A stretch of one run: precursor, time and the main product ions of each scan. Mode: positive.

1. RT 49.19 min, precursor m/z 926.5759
ProductMz|Int.
535.1085|0.463
551.4507|0.409
592.4818|0.461
706.1561|0.581
724.6987|0.439
827.6862|0.565
848.6624|0.586
866.7334|0.398
884.4644|0.444
908.7484|1.000

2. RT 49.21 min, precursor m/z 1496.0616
ProductMz|Int.
732.5859|0.566
746.7379|0.331
747.6176|0.177
748.5996|1.000
763.8435|0.319
764.5844|0.788
790.6604|0.260
1130.0642|0.845
1435.1272|0.165
1437.2891|0.412

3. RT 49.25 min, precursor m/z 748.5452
ProductMz|Int.
183.9949|1.000
361.2457|0.048
362.2713|0.037
388.2357|0.233
496.3240|0.025
565.6284|0.025
607.5933|0.027
688.5350|0.041
689.4977|0.055
730.5630|0.448

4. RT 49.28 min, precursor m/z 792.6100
ProductMz|Int.
184.0006|0.159
606.7914|0.022
607.6244|0.087
623.5531|0.448
649.5713|0.065
650.6155|0.111
651.5648|1.000
733.5417|0.058
734.5748|0.138
774.5051|0.069

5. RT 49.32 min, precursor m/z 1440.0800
ProductMz|Int.
706.6024|0.599
707.6072|0.878
708.5980|0.557
721.6415|0.123
732.6029|0.594
733.6182|1.000
734.6006|0.677
747.7061|0.119
748.6614|0.086
1381.1525|0.095

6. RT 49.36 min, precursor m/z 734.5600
ProductMz|Int.
184.0390|1.000
185.0279|0.285
186.0361|0.105

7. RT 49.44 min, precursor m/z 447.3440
ProductMz|Int.
85.1044|0.174
141.0964|0.698
149.0149|0.062
289.0515|1.000
307.1609|0.303
431.1747|0.028

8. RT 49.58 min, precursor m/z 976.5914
ProductMz|Int.
361.1791|0.190
664.6607|0.262
732.6401|0.218
754.6659|0.227
811.8926|0.162
853.9061|0.160
917.0581|0.206
933.6021|0.179
958.8843|1.000
959.6379|0.260

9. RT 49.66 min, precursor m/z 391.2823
ProductMz|Int.
113.0239|0.341
148.9358|1.000
166.9406|0.217
261.1570|0.164
279.1071|0.865
373.3155|0.045

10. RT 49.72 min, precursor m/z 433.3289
ProductMz|Int.
98.9838|1.000
149.0225|0.365
208.9518|0.144
210.9491|0.187
212.9468|0.025
238.9994|0.025

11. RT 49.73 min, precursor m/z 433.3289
ProductMz|Int.
85.0676|0.270
127.1118|0.602
141.0716|0.667
148.9393|0.174
275.0460|1.000
289.1453|0.911
293.1609|0.277
307.2176|0.259
320.9042|0.431
322.9567|0.402

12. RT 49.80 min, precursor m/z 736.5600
ProductMz|Int.
124.9992|0.027
184.0724|1.000
185.0761|0.302
186.0768|0.365
187.0802|0.089

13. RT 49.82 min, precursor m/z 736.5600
ProductMz|Int.
183.9541|1.000
184.9657|0.443
185.9643|0.403
186.9677|0.111
595.5203|0.066
677.5682|0.024
691.6591|0.034
718.5383|0.039

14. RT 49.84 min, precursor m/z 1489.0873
ProductMz|Int.
706.6766|0.147
707.6058|0.230
708.5940|0.127
732.5847|0.913
758.5974|1.000
772.7260|0.137
782.6416|0.166
783.6301|0.259
784.7025|0.216
941.6365|0.094

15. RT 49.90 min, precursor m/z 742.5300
ProductMz|Int.
119.0850|0.036
184.0725|0.346
203.1787|0.049
204.1821|0.037
313.2725|0.227
314.2758|0.286
315.2787|0.150
599.5026|0.078
600.5047|0.124
601.5079|1.000

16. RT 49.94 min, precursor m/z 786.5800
ProductMz|Int.
120.9656|0.070
124.9992|0.039
164.0075|0.107
184.0723|1.000
185.0760|0.308
186.0768|0.319
187.0799|0.076
623.5001|0.104
645.4816|0.318
743.4612|0.032

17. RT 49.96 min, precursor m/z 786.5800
ProductMz|Int.
183.9913|1.000
184.9858|0.439
186.0351|0.438
187.1267|0.086
579.0849|0.113
601.5673|0.084
645.5620|0.521
663.6254|0.048
727.5923|0.136
743.6552|0.731

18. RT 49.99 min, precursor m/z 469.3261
ProductMz|Int.
329.2088|0.691
330.2983|0.145
409.1993|0.116
423.4135|0.135
424.4468|0.279
433.4474|0.229
434.3677|0.087
451.3851|1.000
452.3767|0.291
460.7566|0.116

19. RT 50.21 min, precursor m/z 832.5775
ProductMz|Int.
183.9654|0.669
355.0356|0.147
647.5134|0.076
648.5393|0.163
649.5660|0.091
771.6058|0.120
772.5214|1.000
773.5162|0.509
813.6080|0.036
814.6676|0.094

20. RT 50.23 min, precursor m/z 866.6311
ProductMz|Int.
681.5642|1.000
682.6239|0.115
725.6945|0.135
781.6357|0.335
784.5579|0.149
806.6512|0.112
807.6206|0.188
808.5480|0.287
830.5929|0.101
848.6642|0.467

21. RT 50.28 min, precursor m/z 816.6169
ProductMz|Int.
184.0005|0.131
629.6617|0.031
630.6572|0.043
631.6079|0.322
675.5739|1.000
676.2418|0.037
757.5887|0.027
758.6367|0.355
772.5958|0.026
798.6946|0.091

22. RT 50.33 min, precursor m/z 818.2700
ProductMz|Int.
280.9774|0.348
355.0324|0.224
371.0413|0.265
429.0676|0.509
445.1804|0.280
503.0713|1.000
519.0944|0.182
676.6849|0.382
741.0641|0.485
755.2255|0.263

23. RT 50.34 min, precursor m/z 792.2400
ProductMz|Int.
184.0633|0.137
431.1960|0.145
503.1256|0.165
504.1675|0.184
505.1581|0.470
649.6545|0.126
650.5967|1.000
651.6055|0.957
743.2118|0.527
757.2676|0.208

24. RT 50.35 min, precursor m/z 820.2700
ProductMz|Int.
184.0670|0.176
281.0269|0.223
429.1288|0.173
431.0977|0.246
503.1275|0.259
504.1711|0.230
505.1205|0.532
743.2156|0.396
757.2789|0.237
761.5138|1.000

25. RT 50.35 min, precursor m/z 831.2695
ProductMz|Int.
146.9811|0.669
184.0723|0.343
339.2888|0.065
489.2361|0.037
625.5157|0.144
626.5200|0.058
647.4973|1.000
648.5020|0.396
771.4905|0.127
772.4939|0.051

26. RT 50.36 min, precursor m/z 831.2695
ProductMz|Int.
647.5650|0.157
648.5704|0.099
770.7579|0.039
771.6105|1.000
772.5472|0.491

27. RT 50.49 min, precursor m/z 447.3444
ProductMz|Int.
85.1146|0.182
99.1388|0.148
141.1069|0.737
149.0054|0.072
289.0959|1.000
289.7797|0.037
307.1915|0.367
431.0870|0.039

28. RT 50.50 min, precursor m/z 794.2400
ProductMz|Int.
184.0723|1.000
185.0748|0.093
237.0800|0.070
238.0759|0.064
239.0757|0.076
287.0051|0.063
301.0605|0.059
357.0669|0.136
361.0214|0.066
594.3552|0.062

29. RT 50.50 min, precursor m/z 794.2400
ProductMz|Int.
283.0615|0.171
431.0965|0.203
505.1068|0.312
506.2259|0.276
507.1084|0.487
652.6484|0.236
653.6664|0.269
744.3578|0.192
745.2286|1.000
759.3322|0.498

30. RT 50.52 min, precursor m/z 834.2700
ProductMz|Int.
183.9911|1.000
184.9501|0.095
357.1634|0.070
649.5399|0.269
747.5393|0.100
773.8550|0.074
774.5966|0.253
775.5802|0.095
790.6517|0.087
816.6257|0.105

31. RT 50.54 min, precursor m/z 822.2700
ProductMz|Int.
431.0503|0.503
433.1993|0.406
447.1744|0.396
505.2046|0.665
506.1830|0.694
507.1853|0.909
745.2737|0.943
759.2440|0.708
762.5358|1.000
763.5560|0.380

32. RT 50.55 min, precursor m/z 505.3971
ProductMz|Int.
280.9835|0.782
282.0041|0.520
283.0341|1.000
343.0807|0.265
417.0603|0.628
418.1934|0.146
445.1900|0.214
460.3244|0.486
486.5891|0.169
487.4896|0.851

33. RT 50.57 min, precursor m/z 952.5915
ProductMz|Int.
400.2246|0.292
614.5828|0.262
632.7970|0.275
732.6536|0.270
779.0964|0.302
892.7260|0.395
893.8500|0.258
916.8628|0.325
934.6721|1.000
936.3000|0.305

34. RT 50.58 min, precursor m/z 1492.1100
ProductMz|Int.
732.5931|0.579
733.5863|1.000
734.6401|0.520
747.5869|0.147
758.6062|0.653
759.6034|0.941
760.6031|0.618
773.6237|0.131
774.6729|0.097
1433.1235|0.122

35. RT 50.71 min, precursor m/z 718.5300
ProductMz|Int.
183.9817|0.130
549.5262|0.070
575.5691|0.097
576.5848|0.145
577.5492|1.000
700.5518|0.027

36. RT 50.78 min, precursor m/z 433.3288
ProductMz|Int.
99.0680|0.175
127.0787|0.576
141.0535|0.685
148.9990|0.234
275.0623|1.000
289.1634|0.934
293.1790|0.325
307.1788|0.256
320.9088|0.353
322.9063|0.293

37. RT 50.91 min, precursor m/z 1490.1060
ProductMz|Int.
732.5803|0.951
746.6062|0.130
758.6194|1.000
759.3876|0.036
772.6406|0.136
915.7240|0.059
941.6823|0.055
1431.1544|0.043

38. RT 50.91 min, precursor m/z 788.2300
ProductMz|Int.
120.9657|0.162
164.0076|0.422
184.0724|0.717
185.0761|0.036
339.2879|0.047
603.5314|0.093
625.5158|0.186
647.4975|1.000
665.5082|0.040
745.4739|0.282

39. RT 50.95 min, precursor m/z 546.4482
ProductMz|Int.
447.3837|1.000
448.3263|0.042
483.1910|0.081
486.7018|0.036
501.2989|0.133
510.7386|0.048
511.5030|0.038
527.5039|0.050
528.5190|0.613
529.5423|0.852

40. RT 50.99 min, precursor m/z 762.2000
ProductMz|Int.
164.0074|0.034
184.0723|1.000
185.0760|0.324
186.0768|0.242
187.0800|0.033
223.0617|0.022
355.0688|0.037
357.0667|0.034
621.4811|0.070
719.4550|0.021

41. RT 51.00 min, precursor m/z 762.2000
ProductMz|Int.
183.9942|1.000
184.9867|0.376
186.0028|0.235
355.0503|0.277
357.0454|0.297
371.0895|0.346
372.9990|0.376
447.0735|0.232
621.5021|0.279
719.5092|0.264

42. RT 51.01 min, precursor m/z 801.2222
ProductMz|Int.
183.9820|0.646
629.6335|0.432
630.7739|0.407
659.7343|0.462
660.6801|0.669
741.4250|0.649
742.5839|0.461
743.6763|0.236
782.6711|1.000
783.6898|0.486

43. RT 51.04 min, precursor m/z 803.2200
ProductMz|Int.
184.0085|0.617
618.5614|0.291
662.6373|0.232
742.7170|0.194
743.5393|0.393
744.5245|1.000
745.6809|0.441
759.5673|0.204
784.6426|0.668
785.7303|0.493

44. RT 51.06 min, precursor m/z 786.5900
ProductMz|Int.
120.9656|0.024
124.9992|0.031
164.0077|0.035
184.0724|1.000
185.0760|0.203
186.0770|0.089
623.5015|0.022
645.4807|0.091

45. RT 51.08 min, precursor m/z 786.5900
ProductMz|Int.
184.0437|1.000
185.0431|0.219
186.0315|0.093
645.5576|0.082
727.5493|0.049
743.5343|0.138
768.6342|0.033

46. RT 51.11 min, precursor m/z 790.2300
ProductMz|Int.
184.0296|1.000
354.9558|0.038
550.4343|0.159
604.6602|0.036
605.6061|0.377
648.5414|0.124
649.5826|0.685
746.5286|0.126
747.5986|0.035
772.7332|0.052

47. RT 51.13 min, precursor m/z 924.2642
ProductMz|Int.
282.9335|0.093
286.0317|0.099
341.0833|0.068
355.0400|0.181
429.0929|0.382
445.1331|0.065
504.4751|0.068
518.8737|0.089
889.1272|1.000
905.7863|0.092

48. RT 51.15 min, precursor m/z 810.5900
ProductMz|Int.
183.9904|1.000
185.0095|0.182
186.0310|0.053
528.3762|0.021
625.5902|0.026
750.4781|0.029
751.5200|0.026

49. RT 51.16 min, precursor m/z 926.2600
ProductMz|Int.
341.0650|0.091
355.0979|0.052
429.2673|0.188
430.1329|0.099
431.2573|0.167
653.3378|0.057
780.6776|0.372
889.7616|0.070
891.1750|1.000
907.9639|0.085

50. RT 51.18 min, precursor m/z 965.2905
ProductMz|Int.
430.7040|0.163
575.4708|0.349
580.8984|0.201
635.4689|0.148
652.8070|0.164
709.4535|0.250
873.9176|0.268
907.8976|0.151
948.1382|1.000
948.9009|0.254

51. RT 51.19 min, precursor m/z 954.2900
ProductMz|Int.
342.1166|0.263
355.1152|0.674
356.0775|0.246
357.1557|0.309
373.1687|0.282
429.1519|1.000
430.0741|0.971
431.1555|0.682
505.1155|0.466
891.4060|0.630

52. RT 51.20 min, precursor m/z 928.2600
ProductMz|Int.
356.0281|0.094
357.0847|0.169
429.2604|0.109
430.1927|0.135
431.1193|0.138
432.1056|0.104
521.6619|0.124
891.6171|0.087
892.6183|0.179
893.2974|1.000

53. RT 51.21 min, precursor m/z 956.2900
ProductMz|Int.
341.0392|0.338
355.2385|0.324
357.1570|0.650
373.1011|0.285
429.2119|0.271
430.1232|0.545
431.1424|1.000
432.2214|0.293
433.1123|0.301
893.2794|0.377

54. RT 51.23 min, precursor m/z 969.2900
ProductMz|Int.
455.4232|0.329
578.4200|0.419
747.3555|0.337
781.8296|1.000
822.1548|0.620
936.6890|0.873
937.7513|0.365
950.7559|0.239
952.0726|0.421
954.2769|0.261

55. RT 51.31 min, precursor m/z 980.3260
ProductMz|Int.
280.9856|1.000
355.0681|0.648
429.1601|0.973
503.2354|0.759
605.4858|0.311
791.9714|0.381
903.5928|0.367
921.4490|0.418
961.8126|0.622
962.7656|0.425

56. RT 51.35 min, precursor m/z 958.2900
ProductMz|Int.
348.3099|0.292
356.1926|0.397
357.0896|0.465
373.1458|0.323
431.2265|0.677
432.2043|0.375
433.1745|0.717
447.9492|0.433
895.2672|1.000
940.7054|0.305

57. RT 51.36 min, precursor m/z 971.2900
ProductMz|Int.
408.1835|0.227
665.7930|0.201
685.7191|0.317
794.6462|0.287
814.8724|0.395
897.9025|0.293
936.2350|0.289
953.1462|0.270
953.9819|0.310
955.1765|1.000

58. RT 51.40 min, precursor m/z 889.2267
ProductMz|Int.
629.5498|0.318
703.6378|0.408
704.7054|0.486
804.6470|0.499
806.7413|0.459
807.6066|0.956
828.5243|0.552
829.6134|1.000
831.7520|0.381
870.6396|0.540

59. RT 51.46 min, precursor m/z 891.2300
ProductMz|Int.
502.3764|0.045
706.7194|0.121
779.5076|0.053
806.6267|0.187
807.7190|0.141
831.7615|0.078
835.4393|1.000
859.6493|0.044
872.8364|0.103
873.7975|0.127

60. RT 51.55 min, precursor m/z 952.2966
ProductMz|Int.
281.0362|0.246
297.1304|0.071
325.0765|0.067
340.9885|0.216
355.0131|0.694
371.1939|0.276
428.9953|1.000
445.0735|0.204
651.1999|0.080
889.2827|0.346

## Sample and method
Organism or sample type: Mus musculus
MS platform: LTQ Orbitrap Velos
This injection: material: lung; time: 1 days; method: lipidomics LC-MS/MS positive mode, LTQ Orbitrap Velos
Title: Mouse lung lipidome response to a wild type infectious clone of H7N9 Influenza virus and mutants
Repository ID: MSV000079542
